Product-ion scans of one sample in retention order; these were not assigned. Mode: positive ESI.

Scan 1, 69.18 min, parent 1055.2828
-----
147.0649 (rel. 337)
149.0441 (rel. 912)
207.0309 (rel. 277)
221.0831 (rel. 916)
225.0419 (rel. 645)
239.0937 (rel. 273)
266.9981 (rel. 410)
281.0498 (rel. 999)
282.0500 (rel. 328)
285.0081 (rel. 579)
299.0602 (rel. 574)
300.0616 (rel. 233)
341.0161 (rel. 565)
342.0166 (rel. 226)
344.9745 (rel. 258)
355.0682 (rel. 412)
359.0260 (rel. 378)
400.9829 (rel. 224)
-----

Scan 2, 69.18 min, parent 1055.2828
-----
266.9986 (rel. 121)
281.0512 (rel. 382)
282.0443 (rel. 175)
285.0583 (rel. 46)
299.0783 (rel. 76)
325.0128 (rel. 57)
341.0459 (rel. 153)
341.9927 (rel. 80)
355.0482 (rel. 999)
356.0669 (rel. 474)
429.0875 (rel. 443)
430.1173 (rel. 301)
503.1458 (rel. 370)
504.1876 (rel. 299)
577.3386 (rel. 62)
578.2146 (rel. 47)
1037.1171 (rel. 178)
1038.2230 (rel. 187)
-----

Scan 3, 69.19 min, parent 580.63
-----
272.2938 (rel. 6)
282.3144 (rel. 24)
296.3297 (rel. 21)
300.3247 (rel. 144)
324.3611 (rel. 7)
328.3560 (rel. 7)
356.3870 (rel. 6)
561.6140 (rel. 9)
562.6298 (rel. 11)
580.6348 (rel. 999)
-----

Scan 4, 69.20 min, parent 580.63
-----
282.3423 (rel. 107)
296.3689 (rel. 133)
300.3486 (rel. 999)
328.3755 (rel. 65)
342.3667 (rel. 66)
370.3651 (rel. 84)
426.4733 (rel. 84)
561.7034 (rel. 151)
562.6868 (rel. 486)
563.6131 (rel. 589)
-----

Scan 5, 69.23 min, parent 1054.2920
-----
147.0649 (rel. 204)
149.0443 (rel. 530)
207.0313 (rel. 165)
221.0836 (rel. 882)
225.0420 (rel. 433)
239.0944 (rel. 226)
266.9985 (rel. 185)
281.0500 (rel. 867)
285.0084 (rel. 289)
299.0608 (rel. 571)
326.9644 (rel. 90)
341.0162 (rel. 623)
344.9742 (rel. 141)
355.0689 (rel. 999)
359.0270 (rel. 331)
400.9825 (rel. 187)
415.0357 (rel. 353)
429.0870 (rel. 105)
-----

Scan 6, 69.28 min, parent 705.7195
-----
184.0625 (rel. 25)
366.4238 (rel. 26)
421.5001 (rel. 21)
645.8432 (rel. 27)
647.8918 (rel. 29)
669.9331 (rel. 108)
670.8406 (rel. 34)
673.8263 (rel. 62)
686.9236 (rel. 68)
687.8116 (rel. 999)
688.7422 (rel. 200)
-----

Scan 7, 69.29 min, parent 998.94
-----
591.5845 (rel. 73)
642.5036 (rel. 43)
694.6201 (rel. 51)
716.5986 (rel. 51)
730.7712 (rel. 57)
746.7070 (rel. 42)
882.9875 (rel. 64)
910.8913 (rel. 57)
924.9687 (rel. 61)
926.7934 (rel. 46)
938.9484 (rel. 149)
941.0464 (rel. 74)
943.0082 (rel. 44)
952.9976 (rel. 75)
963.0811 (rel. 59)
964.0247 (rel. 40)
980.9736 (rel. 999)
981.9846 (rel. 99)
-----

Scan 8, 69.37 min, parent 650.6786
-----
295.2882 (rel. 103)
323.3505 (rel. 72)
326.3745 (rel. 163)
394.4752 (rel. 51)
422.5094 (rel. 46)
450.6573 (rel. 56)
538.6082 (rel. 42)
592.7571 (rel. 263)
597.6478 (rel. 53)
604.6600 (rel. 57)
614.6538 (rel. 50)
615.7054 (rel. 193)
632.6948 (rel. 999)
633.6836 (rel. 419)
-----

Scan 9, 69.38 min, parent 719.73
-----
435.4510 (rel. 79)
451.5001 (rel. 34)
452.4889 (rel. 33)
645.7244 (rel. 40)
659.7404 (rel. 83)
661.6987 (rel. 44)
662.7249 (rel. 33)
663.6290 (rel. 121)
673.7151 (rel. 52)
683.6677 (rel. 161)
684.7154 (rel. 71)
685.7628 (rel. 45)
687.7667 (rel. 106)
691.7474 (rel. 39)
700.8456 (rel. 86)
701.7498 (rel. 999)
702.7217 (rel. 302)
719.7327 (rel. 873)
-----

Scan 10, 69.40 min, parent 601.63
-----
137.1339 (rel. 47)
177.1414 (rel. 52)
191.1697 (rel. 51)
391.4492 (rel. 44)
531.6678 (rel. 41)
543.7059 (rel. 66)
545.5976 (rel. 56)
583.6483 (rel. 999)
584.6423 (rel. 126)
-----

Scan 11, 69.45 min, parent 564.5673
-----
270.3110 (rel. 28)
282.3433 (rel. 34)
298.3282 (rel. 999)
308.3108 (rel. 29)
326.3583 (rel. 100)
-----

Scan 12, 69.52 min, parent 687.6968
-----
351.3437 (rel. 64)
407.4070 (rel. 64)
421.4618 (rel. 70)
435.4471 (rel. 82)
449.4908 (rel. 72)
463.4337 (rel. 95)
477.5324 (rel. 80)
491.5836 (rel. 79)
505.5164 (rel. 84)
519.5744 (rel. 96)
533.5422 (rel. 90)
547.5615 (rel. 85)
561.5880 (rel. 85)
575.5768 (rel. 71)
589.6107 (rel. 68)
603.6594 (rel. 108)
651.7681 (rel. 92)
669.7692 (rel. 999)
-----

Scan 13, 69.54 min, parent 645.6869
-----
165.1719 (rel. 59)
309.2168 (rel. 37)
324.3651 (rel. 76)
351.3354 (rel. 41)
393.3903 (rel. 90)
407.4818 (rel. 32)
477.4398 (rel. 70)
519.5558 (rel. 73)
547.6260 (rel. 36)
561.6022 (rel. 97)
575.6136 (rel. 32)
585.6398 (rel. 61)
587.6511 (rel. 136)
589.6680 (rel. 60)
603.6527 (rel. 103)
609.6850 (rel. 78)
627.6868 (rel. 999)
628.6856 (rel. 159)
-----

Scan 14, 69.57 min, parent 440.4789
-----
244.2830 (rel. 82)
311.3787 (rel. 501)
328.3986 (rel. 999)
384.4269 (rel. 123)
396.4795 (rel. 63)
-----

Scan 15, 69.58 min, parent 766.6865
-----
465.4872 (rel. 23)
467.4488 (rel. 588)
493.4807 (rel. 355)
495.4991 (rel. 828)
507.5792 (rel. 46)
509.5284 (rel. 65)
521.5194 (rel. 999)
523.5195 (rel. 224)
535.5154 (rel. 25)
549.5364 (rel. 314)
577.5822 (rel. 234)
605.6382 (rel. 30)
748.9232 (rel. 43)
749.7722 (rel. 160)
-----

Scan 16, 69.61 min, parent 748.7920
-----
184.1450 (rel. 85)
364.4242 (rel. 44)
464.4925 (rel. 31)
566.4888 (rel. 22)
607.6675 (rel. 25)
685.8785 (rel. 32)
688.8589 (rel. 53)
690.8052 (rel. 30)
692.7803 (rel. 56)
693.6866 (rel. 46)
702.8256 (rel. 56)
712.7894 (rel. 85)
713.8143 (rel. 52)
716.8029 (rel. 64)
720.8321 (rel. 29)
730.2626 (rel. 69)
730.8710 (rel. 999)
731.7955 (rel. 419)
-----

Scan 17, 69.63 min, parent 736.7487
-----
281.2749 (rel. 57)
285.1783 (rel. 61)
295.2675 (rel. 62)
309.2788 (rel. 59)
313.1935 (rel. 72)
327.1625 (rel. 81)
341.2993 (rel. 78)
355.3228 (rel. 60)
369.3181 (rel. 60)
383.2407 (rel. 78)
411.4442 (rel. 59)
425.3646 (rel. 59)
673.6879 (rel. 562)
681.6264 (rel. 66)
701.6897 (rel. 181)
718.6912 (rel. 365)
719.6952 (rel. 440)
736.7487 (rel. 999)
-----

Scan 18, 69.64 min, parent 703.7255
-----
366.3775 (rel. 25)
392.3902 (rel. 21)
562.7183 (rel. 22)
630.7606 (rel. 20)
644.7659 (rel. 39)
646.8608 (rel. 43)
648.7822 (rel. 35)
662.9101 (rel. 24)
668.8298 (rel. 105)
669.8518 (rel. 53)
672.8305 (rel. 64)
674.7843 (rel. 26)
676.8195 (rel. 20)
685.8373 (rel. 44)
686.8419 (rel. 999)
687.7669 (rel. 486)
-----

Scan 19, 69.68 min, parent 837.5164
-----
340.0142 (rel. 149)
445.4808 (rel. 590)
462.2659 (rel. 34)
463.4968 (rel. 999)
652.7227 (rel. 29)
777.9319 (rel. 26)
779.7998 (rel. 43)
780.7610 (rel. 453)
781.7794 (rel. 416)
802.0213 (rel. 30)
818.9438 (rel. 219)
819.9493 (rel. 390)
820.7794 (rel. 199)
-----

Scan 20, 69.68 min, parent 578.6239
-----
266.2833 (rel. 120)
268.2992 (rel. 110)
294.3143 (rel. 944)
296.3303 (rel. 186)
308.3306 (rel. 120)
309.3332 (rel. 213)
312.3239 (rel. 103)
322.3452 (rel. 238)
324.3613 (rel. 889)
325.3647 (rel. 90)
328.3561 (rel. 131)
350.3760 (rel. 105)
352.3923 (rel. 90)
534.5941 (rel. 80)
547.5968 (rel. 172)
549.6147 (rel. 85)
560.6108 (rel. 999)
561.6152 (rel. 239)
-----

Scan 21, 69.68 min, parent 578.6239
-----
294.3372 (rel. 166)
309.3869 (rel. 129)
560.6584 (rel. 999)
561.6196 (rel. 603)
-----

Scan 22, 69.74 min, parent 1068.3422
-----
147.0648 (rel. 182)
149.0441 (rel. 479)
207.0315 (rel. 277)
208.0318 (rel. 56)
221.0833 (rel. 999)
222.0837 (rel. 224)
225.0419 (rel. 728)
226.0425 (rel. 112)
239.0939 (rel. 310)
240.0944 (rel. 64)
281.0498 (rel. 422)
282.0504 (rel. 141)
295.1012 (rel. 154)
296.1006 (rel. 71)
299.0605 (rel. 278)
300.0601 (rel. 91)
355.0687 (rel. 77)
356.0697 (rel. 56)
-----

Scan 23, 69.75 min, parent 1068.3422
-----
147.0649 (rel. 174)
149.0441 (rel. 453)
167.0547 (rel. 44)
207.0315 (rel. 283)
209.0102 (rel. 64)
221.0833 (rel. 999)
225.0419 (rel. 658)
239.0939 (rel. 290)
266.9977 (rel. 33)
281.0498 (rel. 471)
285.0083 (rel. 39)
295.1016 (rel. 150)
299.0603 (rel. 266)
341.0148 (rel. 39)
355.0684 (rel. 120)
359.0271 (rel. 25)
369.1203 (rel. 55)
-----

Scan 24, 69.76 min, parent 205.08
-----
121.1012 (rel. 959)
135.1165 (rel. 999)
149.0592 (rel. 910)
172.9454 (rel. 595)
-----

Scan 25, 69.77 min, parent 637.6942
-----
109.1001 (rel. 21)
128.9017 (rel. 12)
171.1107 (rel. 13)
259.2043 (rel. 302)
272.2924 (rel. 16)
300.3252 (rel. 67)
301.3266 (rel. 53)
324.3586 (rel. 26)
325.3639 (rel. 26)
352.3920 (rel. 20)
353.3939 (rel. 36)
357.3909 (rel. 19)
567.6228 (rel. 26)
590.6556 (rel. 14)
591.6230 (rel. 142)
618.6896 (rel. 23)
619.7001 (rel. 57)
637.6996 (rel. 999)
-----

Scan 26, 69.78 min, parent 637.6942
-----
259.2111 (rel. 360)
300.3674 (rel. 173)
356.4188 (rel. 57)
544.5862 (rel. 79)
549.7220 (rel. 32)
562.6550 (rel. 81)
573.7296 (rel. 39)
581.4077 (rel. 215)
582.4833 (rel. 57)
590.7623 (rel. 159)
591.7059 (rel. 726)
602.7512 (rel. 104)
609.8428 (rel. 37)
618.7752 (rel. 51)
619.7494 (rel. 559)
620.7714 (rel. 999)
621.6768 (rel. 44)
629.1582 (rel. 41)
-----

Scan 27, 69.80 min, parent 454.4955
-----
283.3532 (rel. 364)
284.3534 (rel. 438)
300.3741 (rel. 999)
-----

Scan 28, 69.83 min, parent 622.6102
-----
282.3540 (rel. 999)
298.3522 (rel. 54)
323.3791 (rel. 132)
324.3816 (rel. 48)
370.4102 (rel. 274)
591.7435 (rel. 152)
592.7531 (rel. 78)
604.7402 (rel. 370)
605.7729 (rel. 201)
-----

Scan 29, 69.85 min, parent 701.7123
-----
267.2605 (rel. 57)
323.3154 (rel. 68)
351.3349 (rel. 71)
365.3238 (rel. 73)
379.4220 (rel. 55)
393.4485 (rel. 56)
407.4203 (rel. 53)
421.4505 (rel. 51)
435.4628 (rel. 57)
449.4836 (rel. 54)
519.5955 (rel. 54)
533.5300 (rel. 52)
561.6016 (rel. 51)
575.6249 (rel. 57)
643.7551 (rel. 66)
645.7318 (rel. 59)
665.7507 (rel. 105)
683.7551 (rel. 999)
-----

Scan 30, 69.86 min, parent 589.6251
-----
151.1221 (rel. 169)
193.1899 (rel. 119)
309.3679 (rel. 87)
337.3659 (rel. 120)
348.3606 (rel. 68)
365.3271 (rel. 129)
379.4693 (rel. 106)
393.4137 (rel. 93)
407.4188 (rel. 79)
435.4239 (rel. 123)
449.4610 (rel. 99)
463.5129 (rel. 135)
477.5092 (rel. 100)
491.4786 (rel. 97)
505.4953 (rel. 137)
519.6566 (rel. 102)
533.6554 (rel. 76)
571.6467 (rel. 999)
-----

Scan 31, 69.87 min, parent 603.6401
-----
165.1548 (rel. 116)
265.2667 (rel. 116)
309.3657 (rel. 94)
379.4667 (rel. 68)
393.4807 (rel. 86)
421.4988 (rel. 64)
435.4253 (rel. 83)
449.5257 (rel. 76)
463.5638 (rel. 71)
477.6586 (rel. 106)
505.6601 (rel. 71)
519.6103 (rel. 86)
545.7252 (rel. 66)
547.4929 (rel. 105)
574.7168 (rel. 57)
576.7109 (rel. 140)
585.6844 (rel. 999)
586.6950 (rel. 177)
-----

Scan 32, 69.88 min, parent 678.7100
-----
95.0846 (rel. 6)
109.1007 (rel. 6)
153.1380 (rel. 7)
154.1219 (rel. 7)
155.1171 (rel. 16)
170.1409 (rel. 9)
323.3288 (rel. 45)
336.3609 (rel. 11)
340.3574 (rel. 11)
350.3759 (rel. 9)
354.3712 (rel. 127)
356.3872 (rel. 11)
366.3719 (rel. 7)
368.3866 (rel. 36)
565.6080 (rel. 19)
622.6418 (rel. 5)
660.6983 (rel. 152)
678.7089 (rel. 999)
-----

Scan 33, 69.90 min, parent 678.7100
-----
310.3493 (rel. 24)
323.3341 (rel. 193)
336.4073 (rel. 29)
350.4138 (rel. 29)
352.4269 (rel. 28)
354.4126 (rel. 557)
356.4327 (rel. 56)
366.3602 (rel. 31)
368.4119 (rel. 116)
564.7900 (rel. 23)
565.6704 (rel. 98)
620.6924 (rel. 23)
622.6720 (rel. 32)
625.8033 (rel. 27)
642.9620 (rel. 35)
643.7245 (rel. 131)
660.7385 (rel. 925)
661.7017 (rel. 999)
-----

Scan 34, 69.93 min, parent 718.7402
-----
658.9313 (rel. 20)
662.8433 (rel. 55)
665.7931 (rel. 21)
682.9069 (rel. 23)
683.8198 (rel. 105)
686.8948 (rel. 32)
700.0264 (rel. 26)
700.8467 (rel. 346)
701.7944 (rel. 999)
-----

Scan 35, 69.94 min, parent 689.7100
-----
95.0848 (rel. 107)
97.1004 (rel. 121)
107.0849 (rel. 53)
109.1005 (rel. 279)
111.1162 (rel. 106)
121.1004 (rel. 55)
123.1162 (rel. 167)
125.0954 (rel. 100)
125.1317 (rel. 78)
135.1163 (rel. 41)
137.1318 (rel. 102)
149.1317 (rel. 178)
151.1473 (rel. 129)
191.1782 (rel. 85)
369.3818 (rel. 41)
653.6934 (rel. 59)
671.7006 (rel. 145)
689.7178 (rel. 999)
-----

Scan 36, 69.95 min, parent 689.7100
-----
149.1651 (rel. 24)
177.1993 (rel. 20)
191.2042 (rel. 52)
369.4442 (rel. 26)
576.5894 (rel. 30)
613.6288 (rel. 37)
615.6865 (rel. 21)
629.5736 (rel. 29)
631.6829 (rel. 108)
633.6786 (rel. 33)
643.7410 (rel. 21)
647.5778 (rel. 34)
653.6903 (rel. 330)
657.7232 (rel. 38)
670.9401 (rel. 67)
671.7424 (rel. 999)
672.7321 (rel. 45)
689.7185 (rel. 557)
-----

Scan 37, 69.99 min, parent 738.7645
-----
356.4186 (rel. 71)
439.4195 (rel. 92)
607.7295 (rel. 74)
631.7155 (rel. 70)
667.6990 (rel. 73)
673.7086 (rel. 114)
675.7919 (rel. 199)
680.6949 (rel. 135)
682.6536 (rel. 125)
683.6136 (rel. 126)
685.6441 (rel. 155)
694.6317 (rel. 68)
702.6446 (rel. 71)
703.7605 (rel. 308)
706.6813 (rel. 90)
719.9266 (rel. 84)
720.7396 (rel. 999)
721.7134 (rel. 495)
-----

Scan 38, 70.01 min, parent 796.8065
-----
495.4011 (rel. 30)
655.7422 (rel. 39)
670.6918 (rel. 32)
683.5378 (rel. 27)
684.6422 (rel. 86)
695.8574 (rel. 43)
713.8358 (rel. 47)
738.9865 (rel. 21)
739.7343 (rel. 248)
740.7095 (rel. 999)
741.6766 (rel. 25)
747.8027 (rel. 23)
761.8599 (rel. 29)
763.3727 (rel. 32)
777.9636 (rel. 72)
778.8759 (rel. 300)
779.7852 (rel. 48)
-----

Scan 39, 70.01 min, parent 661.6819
-----
95.0848 (rel. 808)
97.1004 (rel. 714)
99.0801 (rel. 260)
109.1005 (rel. 999)
111.1163 (rel. 643)
121.1004 (rel. 342)
123.1162 (rel. 920)
125.0957 (rel. 215)
125.1319 (rel. 372)
135.1163 (rel. 232)
137.1320 (rel. 397)
139.1112 (rel. 288)
149.1318 (rel. 321)
151.1476 (rel. 207)
163.1472 (rel. 273)
171.1476 (rel. 235)
603.6370 (rel. 215)
643.6681 (rel. 489)
-----

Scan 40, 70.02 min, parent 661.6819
-----
177.1710 (rel. 20)
241.2568 (rel. 24)
577.6445 (rel. 30)
601.7515 (rel. 34)
603.7341 (rel. 225)
605.6514 (rel. 53)
611.7649 (rel. 103)
619.8015 (rel. 57)
625.7590 (rel. 129)
629.7131 (rel. 117)
642.8627 (rel. 30)
643.7579 (rel. 999)
644.7306 (rel. 79)
-----

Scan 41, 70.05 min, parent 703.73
-----
183.9688 (rel. 30)
627.7187 (rel. 24)
643.6885 (rel. 22)
645.7050 (rel. 49)
647.6486 (rel. 49)
661.7532 (rel. 43)
667.6923 (rel. 175)
671.7883 (rel. 37)
684.8149 (rel. 62)
685.7347 (rel. 999)
686.6952 (rel. 56)
703.7380 (rel. 402)
-----

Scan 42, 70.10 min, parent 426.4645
-----
272.3234 (rel. 183)
282.3300 (rel. 166)
302.3640 (rel. 41)
328.4061 (rel. 438)
356.4155 (rel. 999)
370.4288 (rel. 214)
-----

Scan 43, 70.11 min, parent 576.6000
-----
95.0849 (rel. 17)
97.1006 (rel. 19)
109.1007 (rel. 18)
111.1163 (rel. 16)
123.1163 (rel. 24)
252.2679 (rel. 23)
265.2524 (rel. 13)
266.2833 (rel. 24)
294.3142 (rel. 15)
298.3091 (rel. 19)
308.3301 (rel. 450)
322.3456 (rel. 13)
336.3606 (rel. 14)
364.3922 (rel. 17)
532.5794 (rel. 27)
546.5950 (rel. 207)
548.6112 (rel. 23)
576.6050 (rel. 999)
-----

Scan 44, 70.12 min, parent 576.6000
-----
265.2782 (rel. 31)
266.3177 (rel. 52)
294.3532 (rel. 49)
298.3561 (rel. 34)
308.3563 (rel. 999)
322.3781 (rel. 30)
326.3785 (rel. 27)
336.3879 (rel. 41)
350.3990 (rel. 52)
364.4339 (rel. 99)
392.4086 (rel. 31)
532.6285 (rel. 97)
546.6293 (rel. 487)
547.6015 (rel. 70)
548.6407 (rel. 55)
557.5897 (rel. 34)
558.6345 (rel. 125)
559.6157 (rel. 44)
-----

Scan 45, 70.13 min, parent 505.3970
-----
109.1429 (rel. 61)
125.1393 (rel. 50)
127.1075 (rel. 72)
137.0880 (rel. 110)
151.1960 (rel. 161)
193.2195 (rel. 44)
235.2763 (rel. 29)
253.2459 (rel. 28)
281.2929 (rel. 31)
295.3366 (rel. 36)
365.2230 (rel. 51)
392.3450 (rel. 70)
393.4843 (rel. 70)
417.4191 (rel. 31)
449.5435 (rel. 26)
460.4183 (rel. 26)
486.6712 (rel. 55)
487.5864 (rel. 999)
-----

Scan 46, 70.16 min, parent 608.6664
-----
139.1520 (rel. 25)
153.1668 (rel. 39)
300.3197 (rel. 91)
328.3979 (rel. 46)
356.4302 (rel. 57)
357.4340 (rel. 22)
370.3892 (rel. 306)
576.5964 (rel. 39)
589.7640 (rel. 46)
590.8229 (rel. 238)
591.6392 (rel. 999)
-----

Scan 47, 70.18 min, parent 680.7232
-----
173.0963 (rel. 207)
201.1655 (rel. 752)
243.2709 (rel. 69)
323.3866 (rel. 250)
324.3839 (rel. 304)
356.4394 (rel. 568)
624.7296 (rel. 217)
645.8464 (rel. 113)
661.7729 (rel. 164)
662.8365 (rel. 619)
663.7809 (rel. 999)
-----

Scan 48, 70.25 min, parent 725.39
-----
245.2512 (rel. 28)
246.1831 (rel. 34)
333.3275 (rel. 104)
340.0635 (rel. 80)
351.4293 (rel. 387)
580.6973 (rel. 673)
594.7324 (rel. 37)
608.8895 (rel. 33)
627.7659 (rel. 43)
652.8865 (rel. 32)
667.8223 (rel. 62)
669.7204 (rel. 58)
688.8715 (rel. 44)
689.7968 (rel. 99)
690.8083 (rel. 101)
706.8740 (rel. 479)
707.9617 (rel. 999)
708.8689 (rel. 30)
-----

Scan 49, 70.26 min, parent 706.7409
-----
622.7251 (rel. 34)
623.7727 (rel. 34)
633.7122 (rel. 35)
654.7061 (rel. 108)
672.6910 (rel. 999)
689.0728 (rel. 39)
689.8240 (rel. 115)
690.7387 (rel. 324)
706.7449 (rel. 583)
-----

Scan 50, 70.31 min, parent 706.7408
-----
632.8018 (rel. 33)
653.7688 (rel. 120)
671.7806 (rel. 999)
672.4886 (rel. 26)
688.8945 (rel. 122)
689.8006 (rel. 294)
706.7449 (rel. 453)
-----

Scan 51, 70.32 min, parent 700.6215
-----
642.6090 (rel. 22)
681.9744 (rel. 30)
682.9703 (rel. 173)
683.6755 (rel. 999)
-----

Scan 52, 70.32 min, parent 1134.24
-----
552.7540 (rel. 554)
553.7003 (rel. 901)
554.6795 (rel. 338)
580.7884 (rel. 590)
581.7383 (rel. 999)
582.6971 (rel. 396)
-----

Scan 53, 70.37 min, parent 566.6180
-----
254.2833 (rel. 24)
282.3145 (rel. 130)
296.3301 (rel. 14)
300.3250 (rel. 11)
310.3457 (rel. 22)
324.3614 (rel. 11)
338.3752 (rel. 5)
352.3924 (rel. 20)
356.3872 (rel. 5)
548.6107 (rel. 37)
549.6136 (rel. 6)
566.6207 (rel. 999)
-----

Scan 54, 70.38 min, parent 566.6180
-----
254.2989 (rel. 35)
282.3519 (rel. 999)
310.3710 (rel. 99)
548.6736 (rel. 276)
549.6551 (rel. 166)
-----

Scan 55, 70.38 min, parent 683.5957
-----
115.0206 (rel. 421)
143.0154 (rel. 999)
161.0259 (rel. 73)
201.1266 (rel. 84)
202.1301 (rel. 40)
552.6055 (rel. 118)
-----

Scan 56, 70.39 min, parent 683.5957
-----
142.9825 (rel. 30)
413.2841 (rel. 999)
431.2705 (rel. 103)
552.6441 (rel. 51)
-----

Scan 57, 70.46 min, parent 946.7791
-----
269.1903 (rel. 31)
287.2532 (rel. 31)
311.2597 (rel. 23)
313.2853 (rel. 46)
339.3188 (rel. 82)
597.6261 (rel. 25)
599.5818 (rel. 123)
601.5488 (rel. 332)
623.6180 (rel. 69)
625.5865 (rel. 999)
627.5761 (rel. 100)
647.5690 (rel. 109)
649.5740 (rel. 41)
673.5980 (rel. 99)
675.5948 (rel. 28)
911.8792 (rel. 59)
929.2476 (rel. 50)
929.8756 (rel. 649)
-----

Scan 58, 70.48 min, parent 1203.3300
-----
281.0184 (rel. 298)
282.0345 (rel. 103)
325.1544 (rel. 60)
341.0421 (rel. 177)
342.0530 (rel. 99)
355.0351 (rel. 323)
356.1165 (rel. 178)
415.0197 (rel. 58)
429.0486 (rel. 492)
430.1315 (rel. 273)
503.0790 (rel. 225)
504.1485 (rel. 172)
580.6669 (rel. 416)
581.6721 (rel. 392)
622.6793 (rel. 999)
623.7825 (rel. 980)
1185.1716 (rel. 79)
1186.1926 (rel. 83)
-----

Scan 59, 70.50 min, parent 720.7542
-----
269.2446 (rel. 47)
283.2274 (rel. 35)
297.3305 (rel. 35)
325.3628 (rel. 40)
339.3448 (rel. 47)
353.2583 (rel. 41)
367.4388 (rel. 42)
381.3472 (rel. 44)
395.4225 (rel. 34)
409.3912 (rel. 45)
423.4797 (rel. 32)
451.4236 (rel. 42)
479.4683 (rel. 35)
667.7297 (rel. 35)
685.7962 (rel. 271)
702.2523 (rel. 81)
703.0100 (rel. 331)
703.7723 (rel. 999)
-----

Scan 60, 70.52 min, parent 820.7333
-----
521.4841 (rel. 525)
523.4825 (rel. 24)
547.5741 (rel. 218)
549.4944 (rel. 999)
575.5228 (rel. 352)
577.5457 (rel. 36)
603.6139 (rel. 42)
803.7498 (rel. 216)
-----

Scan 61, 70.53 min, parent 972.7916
-----
287.2569 (rel. 28)
311.2717 (rel. 23)
313.2415 (rel. 35)
339.3290 (rel. 69)
387.3171 (rel. 26)
623.5767 (rel. 53)
625.5906 (rel. 326)
627.6125 (rel. 320)
629.5857 (rel. 29)
649.5913 (rel. 98)
651.5950 (rel. 901)
653.6052 (rel. 117)
673.5776 (rel. 217)
675.6859 (rel. 34)
699.6004 (rel. 57)
701.5671 (rel. 24)
937.9145 (rel. 82)
955.8450 (rel. 999)
-----

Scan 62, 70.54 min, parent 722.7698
-----
165.1673 (rel. 20)
643.8382 (rel. 23)
647.0165 (rel. 40)
647.7518 (rel. 112)
650.6508 (rel. 22)
661.6091 (rel. 30)
667.2098 (rel. 44)
669.8008 (rel. 179)
686.9264 (rel. 27)
687.8049 (rel. 579)
704.1926 (rel. 46)
705.0073 (rel. 349)
705.8067 (rel. 999)
-----

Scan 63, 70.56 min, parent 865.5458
-----
339.9300 (rel. 115)
377.4221 (rel. 20)
389.4022 (rel. 21)
473.4463 (rel. 692)
490.3851 (rel. 37)
491.4957 (rel. 999)
552.5878 (rel. 20)
580.7054 (rel. 36)
806.8217 (rel. 25)
807.8733 (rel. 50)
808.7725 (rel. 45)
809.7476 (rel. 73)
837.9581 (rel. 30)
846.8976 (rel. 154)
847.8752 (rel. 365)
848.5734 (rel. 156)
-----

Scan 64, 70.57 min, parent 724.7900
-----
688.8731 (rel. 119)
689.7906 (rel. 200)
705.8994 (rel. 37)
706.8785 (rel. 999)
707.8509 (rel. 65)
-----

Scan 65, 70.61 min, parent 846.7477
-----
547.5594 (rel. 637)
549.5696 (rel. 217)
573.6121 (rel. 105)
575.6010 (rel. 999)
576.3278 (rel. 22)
577.5756 (rel. 22)
601.6024 (rel. 156)
603.6279 (rel. 44)
811.8648 (rel. 36)
829.1769 (rel. 32)
829.8792 (rel. 357)
-----

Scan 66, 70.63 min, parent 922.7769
-----
313.2860 (rel. 41)
339.3025 (rel. 26)
573.5245 (rel. 40)
575.5316 (rel. 301)
599.5588 (rel. 44)
601.5396 (rel. 449)
603.5449 (rel. 57)
623.5272 (rel. 251)
625.5359 (rel. 141)
649.5765 (rel. 83)
651.5733 (rel. 226)
677.6425 (rel. 23)
887.7888 (rel. 67)
905.7850 (rel. 999)
-----

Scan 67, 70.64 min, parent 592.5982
-----
270.2828 (rel. 421)
282.3190 (rel. 82)
298.3068 (rel. 779)
308.3779 (rel. 152)
309.3675 (rel. 124)
310.3812 (rel. 242)
326.3787 (rel. 999)
336.3891 (rel. 141)
338.3856 (rel. 140)
354.3869 (rel. 935)
364.4082 (rel. 86)
382.4014 (rel. 277)
574.6176 (rel. 34)
-----

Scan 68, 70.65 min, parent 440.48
-----
282.3088 (rel. 23)
286.3192 (rel. 39)
300.3441 (rel. 999)
328.3712 (rel. 662)
328.9951 (rel. 26)
338.3972 (rel. 56)
356.3954 (rel. 514)
370.4251 (rel. 37)
384.4558 (rel. 48)
-----

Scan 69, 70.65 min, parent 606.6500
-----
294.3144 (rel. 32)
296.3302 (rel. 26)
300.3250 (rel. 14)
350.3769 (rel. 26)
352.3928 (rel. 33)
354.3721 (rel. 13)
356.3875 (rel. 15)
577.6454 (rel. 17)
578.6514 (rel. 5)
588.6422 (rel. 57)
589.6445 (rel. 6)
606.6516 (rel. 999)
-----

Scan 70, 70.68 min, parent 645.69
-----
151.1938 (rel. 42)
165.1592 (rel. 56)
393.4080 (rel. 65)
435.4575 (rel. 38)
463.5688 (rel. 52)
477.5518 (rel. 53)
505.6967 (rel. 42)
519.6322 (rel. 45)
547.5963 (rel. 41)
561.7084 (rel. 49)
587.6124 (rel. 359)
589.7502 (rel. 38)
603.7643 (rel. 89)
607.7404 (rel. 42)
609.6599 (rel. 77)
618.7904 (rel. 44)
627.7056 (rel. 999)
628.6831 (rel. 156)
-----

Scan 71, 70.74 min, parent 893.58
-----
267.3285 (rel. 43)
281.2965 (rel. 39)
295.3154 (rel. 43)
309.3682 (rel. 48)
323.3945 (rel. 45)
339.9690 (rel. 102)
491.4285 (rel. 999)
501.5825 (rel. 262)
518.9582 (rel. 50)
519.5775 (rel. 307)
552.5790 (rel. 44)
580.6791 (rel. 415)
610.6660 (rel. 45)
837.7687 (rel. 270)
858.1124 (rel. 36)
874.9421 (rel. 192)
875.9341 (rel. 372)
876.8475 (rel. 106)
-----

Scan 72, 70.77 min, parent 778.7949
-----
253.2287 (rel. 97)
299.2249 (rel. 132)
309.3385 (rel. 106)
327.3868 (rel. 120)
341.3550 (rel. 102)
355.3284 (rel. 101)
369.4135 (rel. 113)
383.4395 (rel. 110)
411.2550 (rel. 100)
510.6086 (rel. 106)
715.7969 (rel. 999)
723.6492 (rel. 168)
743.0228 (rel. 96)
743.7628 (rel. 607)
746.8771 (rel. 134)
760.0263 (rel. 114)
760.9016 (rel. 448)
761.8126 (rel. 694)
-----

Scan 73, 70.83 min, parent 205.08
-----
101.0081 (rel. 452)
103.8561 (rel. 455)
121.1006 (rel. 679)
135.1162 (rel. 835)
139.0459 (rel. 486)
149.1314 (rel. 999)
163.1478 (rel. 631)
-----

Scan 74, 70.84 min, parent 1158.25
-----
552.6673 (rel. 408)
578.6541 (rel. 999)
579.6566 (rel. 26)
580.7104 (rel. 868)
606.7125 (rel. 501)
1140.1675 (rel. 50)
-----

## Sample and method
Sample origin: Homo sapiens
Mass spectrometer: LTQ Orbitrap Velos
Study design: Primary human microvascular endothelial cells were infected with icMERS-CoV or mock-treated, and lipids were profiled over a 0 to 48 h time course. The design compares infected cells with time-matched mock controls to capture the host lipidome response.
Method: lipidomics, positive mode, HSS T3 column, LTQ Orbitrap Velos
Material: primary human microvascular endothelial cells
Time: 48 h
Treatment: icMERS-CoV infection
Extract: MPLEx chloroform phase (lipids)
Title: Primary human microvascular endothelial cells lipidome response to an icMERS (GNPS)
